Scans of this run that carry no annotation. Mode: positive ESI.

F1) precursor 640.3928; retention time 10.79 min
| m/z | rel. int. |
|---|---|
| 161.052 | 42 |
| 165.004 | 43 |
| 223.090 | 43 |
| 226.949 | 100 |
| 239.253 | 44 |
| 243.177 | 46 |
| 284.269 | 46 |
| 369.257 | 50 |
| 430.909 | 57 |
| 638.336 | 43 |

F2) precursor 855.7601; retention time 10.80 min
| m/z | rel. int. |
|---|---|
| 226.952 | 15 |
| 243.939 | 5 |
| 270.980 | 4 |
| 430.929 | 5 |
| 441.297 | 100 |
| 442.301 | 17 |
| 583.872 | 4 |
| 719.844 | 7 |
| 720.852 | 5 |
| 853.617 | 4 |

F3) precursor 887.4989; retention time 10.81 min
| m/z | rel. int. |
|---|---|
| 362.919 | 16 |
| 441.298 | 17 |
| 531.237 | 17 |
| 532.237 | 21 |
| 549.251 | 23 |
| 591.258 | 100 |
| 592.263 | 36 |
| 593.257 | 20 |
| 609.270 | 27 |
| 610.266 | 31 |

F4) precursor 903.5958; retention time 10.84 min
| m/z | rel. int. |
|---|---|
| 158.964 | 17 |
| 226.951 | 26 |
| 315.154 | 9 |
| 362.930 | 11 |
| 430.911 | 22 |
| 441.294 | 100 |
| 442.299 | 44 |
| 485.365 | 11 |
| 631.246 | 11 |
| 702.861 | 18 |

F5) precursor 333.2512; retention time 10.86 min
| m/z | rel. int. |
|---|---|
| 91.055 | 78 |
| 174.115 | 56 |
| 196.007 | 62 |
| 197.970 | 59 |
| 215.183 | 55 |
| 226.953 | 66 |
| 240.264 | 52 |
| 291.265 | 59 |
| 331.141 | 79 |
| 331.208 | 100 |

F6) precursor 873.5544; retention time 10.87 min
| m/z | rel. int. |
|---|---|
| 226.953 | 60 |
| 270.971 | 13 |
| 294.941 | 19 |
| 441.297 | 100 |
| 442.300 | 19 |
| 455.313 | 82 |
| 456.314 | 40 |
| 458.330 | 10 |
| 498.919 | 10 |
| 741.879 | 12 |

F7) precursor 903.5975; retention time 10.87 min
| m/z | rel. int. |
|---|---|
| 226.951 | 77 |
| 270.982 | 14 |
| 362.924 | 17 |
| 430.918 | 15 |
| 441.296 | 100 |
| 442.299 | 47 |
| 634.880 | 23 |
| 702.866 | 29 |
| 770.840 | 19 |
| 901.641 | 18 |

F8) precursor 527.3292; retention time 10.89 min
| m/z | rel. int. |
|---|---|
| 184.890 | 11 |
| 203.104 | 62 |
| 204.109 | 11 |
| 221.113 | 11 |
| 275.162 | 100 |
| 276.165 | 26 |
| 346.248 | 36 |
| 347.257 | 23 |
| 525.286 | 31 |
| 525.590 | 12 |

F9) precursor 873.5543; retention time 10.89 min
| m/z | rel. int. |
|---|---|
| 158.966 | 11 |
| 226.952 | 39 |
| 438.507 | 9 |
| 441.298 | 100 |
| 442.300 | 20 |
| 443.298 | 12 |
| 455.312 | 73 |
| 456.314 | 24 |
| 457.360 | 11 |
| 870.565 | 11 |

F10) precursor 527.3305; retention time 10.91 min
| m/z | rel. int. |
|---|---|
| 203.104 | 33 |
| 204.106 | 12 |
| 275.162 | 100 |
| 276.162 | 16 |
| 345.239 | 13 |
| 346.247 | 21 |
| 347.252 | 35 |
| 363.251 | 12 |
| 525.289 | 36 |
| 525.407 | 13 |

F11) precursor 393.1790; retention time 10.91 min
| m/z | rel. int. |
|---|---|
| 158.964 | 59 |
| 226.951 | 100 |
| 256.968 | 57 |
| 270.191 | 57 |
| 279.193 | 60 |
| 323.036 | 64 |
| 329.223 | 57 |
| 360.218 | 61 |
| 391.202 | 59 |
| 391.274 | 88 |

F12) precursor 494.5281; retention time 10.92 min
| m/z | rel. int. |
|---|---|
| 165.089 | 12 |
| 218.928 | 9 |
| 226.951 | 45 |
| 291.197 | 9 |
| 453.329 | 13 |
| 455.129 | 13 |
| 455.313 | 100 |
| 456.316 | 17 |
| 475.299 | 10 |
| 491.439 | 9 |

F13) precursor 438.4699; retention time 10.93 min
| m/z | rel. int. |
|---|---|
| 122.099 | 30 |
| 195.776 | 23 |
| 214.251 | 27 |
| 216.923 | 30 |
| 219.179 | 22 |
| 232.986 | 23 |
| 300.968 | 40 |
| 317.788 | 24 |
| 371.164 | 100 |
| 436.292 | 56 |

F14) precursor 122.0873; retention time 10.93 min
| m/z | rel. int. |
|---|---|
| 71.922 | 18 |
| 92.051 | 14 |
| 103.956 | 15 |
| 105.955 | 13 |
| 106.065 | 67 |
| 107.074 | 100 |
| 108.072 | 17 |
| 120.074 | 13 |

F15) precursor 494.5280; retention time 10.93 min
| m/z | rel. int. |
|---|---|
| 158.962 | 7 |
| 222.170 | 7 |
| 226.951 | 25 |
| 272.341 | 6 |
| 428.312 | 6 |
| 452.556 | 7 |
| 455.311 | 100 |
| 456.315 | 39 |
| 457.323 | 8 |
| 492.332 | 10 |

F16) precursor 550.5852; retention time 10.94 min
| m/z | rel. int. |
|---|---|
| 130.158 | 26 |
| 165.127 | 100 |
| 166.134 | 24 |
| 204.105 | 17 |
| 221.125 | 20 |
| 271.334 | 16 |
| 298.684 | 17 |
| 319.212 | 15 |
| 481.263 | 20 |
| 523.572 | 15 |

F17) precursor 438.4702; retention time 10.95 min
| m/z | rel. int. |
|---|---|
| 103.852 | 45 |
| 186.893 | 46 |
| 214.252 | 68 |
| 251.144 | 63 |
| 298.272 | 44 |
| 300.970 | 69 |
| 363.201 | 51 |
| 366.808 | 56 |
| 371.164 | 100 |
| 417.934 | 52 |

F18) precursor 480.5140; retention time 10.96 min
| m/z | rel. int. |
|---|---|
| 243.950 | 11 |
| 344.228 | 11 |
| 368.960 | 12 |
| 399.343 | 12 |
| 411.323 | 10 |
| 441.299 | 100 |
| 442.304 | 36 |
| 443.305 | 19 |
| 443.352 | 11 |
| 477.284 | 10 |

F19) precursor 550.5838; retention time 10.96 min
| m/z | rel. int. |
|---|---|
| 165.128 | 100 |
| 166.131 | 26 |
| 226.955 | 23 |
| 254.285 | 26 |
| 298.347 | 20 |
| 470.339 | 21 |
| 481.262 | 27 |
| 492.549 | 23 |
| 548.341 | 24 |
| 548.590 | 25 |

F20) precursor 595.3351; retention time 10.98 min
| m/z | rel. int. |
|---|---|
| 184.894 | 54 |
| 205.155 | 65 |
| 357.157 | 54 |
| 383.258 | 55 |
| 405.184 | 58 |
| 456.324 | 100 |
| 456.840 | 83 |
| 525.283 | 96 |
| 526.366 | 60 |
| 557.660 | 60 |

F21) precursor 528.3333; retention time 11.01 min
| m/z | rel. int. |
|---|---|
| 158.963 | 17 |
| 203.104 | 66 |
| 226.979 | 15 |
| 235.130 | 48 |
| 236.130 | 24 |
| 242.926 | 15 |
| 262.188 | 16 |
| 275.161 | 100 |
| 347.255 | 43 |
| 525.286 | 19 |

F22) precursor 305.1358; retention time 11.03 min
| m/z | rel. int. |
|---|---|
| 91.055 | 30 |
| 126.887 | 51 |
| 169.976 | 33 |
| 216.112 | 32 |
| 262.893 | 30 |
| 303.111 | 64 |
| 303.136 | 100 |
| 303.187 | 33 |

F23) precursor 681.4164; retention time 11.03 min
| m/z | rel. int. |
|---|---|
| 149.056 | 49 |
| 226.949 | 42 |
| 275.162 | 61 |
| 291.158 | 46 |
| 311.294 | 50 |
| 315.193 | 100 |
| 331.189 | 50 |
| 332.194 | 52 |
| 555.403 | 50 |
| 678.479 | 72 |

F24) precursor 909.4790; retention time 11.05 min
| m/z | rel. int. |
|---|---|
| 226.952 | 100 |
| 494.559 | 59 |
| 537.220 | 73 |
| 538.229 | 50 |
| 555.232 | 54 |
| 581.217 | 54 |
| 631.253 | 97 |
| 632.252 | 49 |
| 634.874 | 72 |
| 702.855 | 49 |

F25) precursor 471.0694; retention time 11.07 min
| m/z | rel. int. |
|---|---|
| 116.051 | 68 |
| 172.113 | 100 |
| 226.951 | 32 |
| 265.962 | 40 |
| 338.148 | 30 |
| 400.207 | 29 |
| 425.420 | 31 |
| 469.322 | 77 |
| 469.371 | 48 |
| 469.443 | 70 |

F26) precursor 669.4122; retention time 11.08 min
| m/z | rel. int. |
|---|---|
| 158.959 | 38 |
| 226.950 | 100 |
| 283.261 | 40 |
| 311.294 | 40 |
| 312.293 | 29 |
| 362.929 | 44 |
| 430.921 | 50 |
| 599.505 | 30 |
| 638.958 | 33 |
| 667.394 | 87 |

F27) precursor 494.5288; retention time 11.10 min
| m/z | rel. int. |
|---|---|
| 135.003 | 12 |
| 172.114 | 9 |
| 226.952 | 29 |
| 270.318 | 9 |
| 455.128 | 7 |
| 455.312 | 100 |
| 456.315 | 16 |
| 491.295 | 7 |
| 491.436 | 8 |
| 492.543 | 12 |

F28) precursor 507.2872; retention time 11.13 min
| m/z | rel. int. |
|---|---|
| 150.129 | 60 |
| 168.184 | 67 |
| 277.185 | 59 |
| 371.156 | 72 |
| 437.231 | 88 |
| 438.236 | 68 |
| 441.303 | 88 |
| 442.298 | 100 |
| 504.306 | 61 |
| 504.496 | 73 |

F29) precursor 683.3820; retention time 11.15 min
| m/z | rel. int. |
|---|---|
| 150.130 | 50 |
| 158.965 | 69 |
| 181.115 | 49 |
| 226.955 | 60 |
| 275.160 | 91 |
| 315.193 | 58 |
| 611.453 | 53 |
| 664.452 | 55 |
| 679.504 | 59 |
| 681.471 | 100 |

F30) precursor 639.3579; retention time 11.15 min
| m/z | rel. int. |
|---|---|
| 131.083 | 43 |
| 174.938 | 45 |
| 191.113 | 46 |
| 226.953 | 65 |
| 255.230 | 57 |
| 301.724 | 56 |
| 365.871 | 43 |
| 569.318 | 53 |
| 636.440 | 52 |
| 637.435 | 100 |

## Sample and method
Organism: Cyanobacteria
Instrument: maXis
Preparation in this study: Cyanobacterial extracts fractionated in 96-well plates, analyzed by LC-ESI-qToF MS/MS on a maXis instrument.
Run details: method: LC-ESI-qToF MS/MS, maXis
Data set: Cyanobacteria
